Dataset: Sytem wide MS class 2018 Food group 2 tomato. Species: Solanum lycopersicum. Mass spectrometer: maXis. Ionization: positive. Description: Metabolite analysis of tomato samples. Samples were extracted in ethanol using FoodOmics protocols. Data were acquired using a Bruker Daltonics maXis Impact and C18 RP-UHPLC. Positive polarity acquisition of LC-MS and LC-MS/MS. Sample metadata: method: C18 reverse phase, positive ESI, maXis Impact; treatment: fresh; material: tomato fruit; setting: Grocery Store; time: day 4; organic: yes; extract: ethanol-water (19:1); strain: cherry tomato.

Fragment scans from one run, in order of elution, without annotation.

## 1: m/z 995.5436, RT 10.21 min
937.4650,21 937.5859,999 938.5879,666 939.5908,164 940.5909,24.

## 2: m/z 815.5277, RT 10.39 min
148.9995,22 206.8972,13 377.2678,83 378.2681,17 461.2442,14 681.5254,12 691.5239,27 692.5255,13 745.4769,70 746.4796,24 812.5051,13 815.5288,999.

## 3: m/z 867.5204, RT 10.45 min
519.2916,51 521.3075,64 522.3099,26 561.3033,25 637.4827,39 638.4865,36 799.5322,999 800.5364,544 801.5408,126 802.5352,26 821.5079,25.

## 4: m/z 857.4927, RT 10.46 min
519.2879,52 521.3028,36 522.3171,28 637.4836,43 745.4795,32 799.5330,999 800.5369,496 801.5397,133.

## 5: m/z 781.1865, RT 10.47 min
146.9794,29 149.0447,14 165.0898,15 184.0726,114 223.0644,54 225.0598,22 261.2178,15 281.0508,16 285.0094,27 287.0112,24 299.0579,68 300.0618,40 301.0611,35 335.2552,17 336.2608,19 337.2690,34 355.0678,70 356.0701,75 357.0667,67 359.0236,16 360.0305,27 361.0244,29 371.1030,20 373.0975,14 416.0343,17 430.0829,13 431.0857,18 447.1180,20 651.4608,42 652.4647,32 721.4707,13 777.4677,30 777.5408,14 778.4700,49 779.5275,17 781.1854,999.

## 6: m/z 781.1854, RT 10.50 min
146.9799,59 148.9918,48 165.0906,68 184.0728,274 300.0645,46 355.0717,49 651.4592,78 652.4661,77 721.4777,87 777.4686,101 778.4792,102 779.5709,65 781.1842,999.

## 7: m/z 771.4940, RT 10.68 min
170.9760,121 184.0748,152 195.0016,156 311.2595,160 325.2154,106 337.2741,138 489.2344,130 493.2685,89 495.2907,293 521.2990,136 769.4723,432 771.4888,999.

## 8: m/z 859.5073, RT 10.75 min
521.3036,61 522.3159,25 801.5487,999 802.5525,531 803.5582,113 804.5558,22 857.1809,22.

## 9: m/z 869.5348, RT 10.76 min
521.3060,99 561.3019,22 801.5487,999 802.5515,578 803.5562,140 804.5546,24 823.5286,32 824.5291,29.

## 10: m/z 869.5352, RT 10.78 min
519.2966,25 521.3093,63 522.3137,32 745.4742,36 801.5500,999 802.5536,496 803.5574,166 823.5367,37.

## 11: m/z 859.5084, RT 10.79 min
519.3038,34 521.3059,33 522.3094,23 745.4756,57 801.5486,999 802.5536,470 803.5553,137 804.5586,23.

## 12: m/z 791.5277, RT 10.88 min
216.9232,66 511.2888,91 535.2966,168 615.4996,61 789.5507,68 791.5264,999.
